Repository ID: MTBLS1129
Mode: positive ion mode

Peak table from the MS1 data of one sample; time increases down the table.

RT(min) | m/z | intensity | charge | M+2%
10.58 | 361.235 | 1.8e4 | - | -
10.58 | 121.966 | 1.3e4 | - | -
10.58 | 145.265 | 1.3e4 | - | -
10.58 | 149.931 | 1.2e4 | - | -
10.58 | 532.385 | 7.4e3 | - | -
10.58 | 425.212 | 5.7e3 | - | -
10.58 | 165.115 | 3.1e4 | - | -
10.58 | 158.964 | 2.5e4 | - | -
10.58 | 669.418 | 2.4e4 | 1 | -
10.58 | 217.104 | 1.5e4 | - | -
10.58 | 166.108 | 1.3e4 | - | -
10.58 | 148.088 | 1.1e4 | - | -
10.58 | 713.442 | 1.1e4 | 1 | 9
10.58 | 218.148 | 8.1e3 | - | -
10.58 | 110.071 | 7.4e3 | - | -
10.58 | 204.126 | 5.5e3 | - | -
10.58 | 162.102 | 4.9e3 | - | -
10.58 | 441.296 | 4.8e3 | 1 | -
10.59 | 226.952 | 3.0e4 | - | -
10.59 | 261.130 | 2.9e4 | 1 | -
10.59 | 576.410 | 8.6e3 | - | -
10.59 | 620.434 | 6.5e3 | - | -
10.59 | 610.183 | 6.0e3 | 1 | 43
10.59 | 349.183 | 4.0e4 | 1 | -
10.59 | 822.528 | 3.1e4 | 1 | -
10.59 | 666.482 | 3.0e4 | - | -
10.59 | 305.158 | 2.2e4 | - | -
10.59 | 854.565 | 1.9e4 | - | -
10.59 | 872.540 | 1.6e4 | - | -
10.59 | 896.540 | 1.5e4 | - | -
10.59 | 902.583 | 1.5e4 | - | -
10.59 | 437.235 | 1.2e4 | - | -
10.59 | 163.098 | 7.6e3 | - | -
10.60 | 764.541 | 3.0e4 | 1 | -
10.60 | 818.597 | 1.8e4 | - | -
10.60 | 721.474 | 1.5e4 | - | -
10.60 | 722.501 | 1.4e4 | - | -
10.60 | 860.613 | 1.3e4 | 1 | -
10.60 | 922.555 | 5.2e3 | - | -
10.60 | 474.832 | 3.8e4 | - | -
10.60 | 751.049 | 3.5e4 | 1 | -
10.60 | 232.927 | 3.0e4 | - | -
10.60 | 502.296 | 2.9e4 | 1 | -
10.60 | 198.939 | 2.8e4 | - | -
10.60 | 779.052 | 2.4e4 | - | -
10.60 | 793.067 | 2.4e4 | 1 | -
10.60 | 842.521 | 2.4e4 | - | -
10.60 | 791.552 | 2.3e4 | - | -
10.60 | 870.542 | 2.1e4 | - | -
10.60 | 494.808 | 2.0e4 | - | -
10.60 | 273.917 | 1.9e4 | - | -
10.60 | 772.056 | 1.7e4 | 1 | -
10.60 | 385.902 | 1.6e4 | - | -
10.60 | 750.034 | 1.6e4 | - | -
10.60 | 792.065 | 1.6e4 | - | -
10.60 | 830.558 | 1.6e4 | - | -
10.60 | 729.578 | 1.5e4 | - | -
10.60 | 328.897 | 1.5e4 | - | -
10.60 | 820.608 | 1.3e4 | - | -
10.60 | 346.255 | 1.3e4 | - | -
10.60 | 785.066 | 1.2e4 | - | -
10.60 | 786.060 | 1.1e4 | - | -
10.60 | 385.282 | 1.1e4 | - | -
10.60 | 856.572 | 1.0e4 | - | -
10.60 | 777.062 | 9.4e3 | - | -
10.60 | 529.728 | 8.6e3 | - | -
10.60 | 788.044 | 8.3e3 | - | -
10.60 | 781.060 | 8.2e3 | - | -
10.60 | 363.270 | 7.8e3 | - | -
10.60 | 520.340 | 7.7e3 | - | -
10.60 | 739.460 | 7.6e3 | - | -
10.60 | 758.036 | 7.5e3 | - | -
10.60 | 223.987 | 7.2e3 | - | -
10.60 | 500.276 | 7.2e3 | - | -
10.60 | 858.587 | 6.7e3 | - | -
10.60 | 805.073 | 6.7e3 | - | -
10.60 | 784.865 | 6.7e3 | - | -
10.60 | 994.715 | 6.4e3 | 1 | -
10.60 | 692.562 | 6.0e3 | - | -
10.60 | 473.736 | 5.7e3 | - | -
10.60 | 457.262 | 5.7e3 | - | -
10.61 | 400.770 | 4.1e4 | - | -
10.61 | 464.748 | 3.9e4 | 2 | -
10.61 | 700.525 | 3.8e4 | 1 | -
10.61 | 594.485 | 3.8e4 | - | -
10.61 | 411.769 | 3.8e4 | 2 | -
10.61 | 392.778 | 3.7e4 | 2 | -
10.61 | 362.253 | 3.2e4 | - | -
10.61 | 386.761 | 3.0e4 | - | -
10.61 | 717.584 | 3.0e4 | - | -
10.61 | 838.623 | 2.8e4 | 1 | -
10.61 | 361.271 | 2.7e4 | - | -
10.61 | 380.271 | 2.6e4 | 2 | -
10.61 | 364.260 | 2.4e4 | - | -
10.61 | 405.785 | 2.4e4 | 2 | -
10.61 | 404.784 | 2.2e4 | 2 | -
10.61 | 716.513 | 2.2e4 | - | -
10.61 | 424.777 | 2.1e4 | 2 | -
10.61 | 378.750 | 2.1e4 | - | -
10.61 | 800.625 | 2.1e4 | - | -
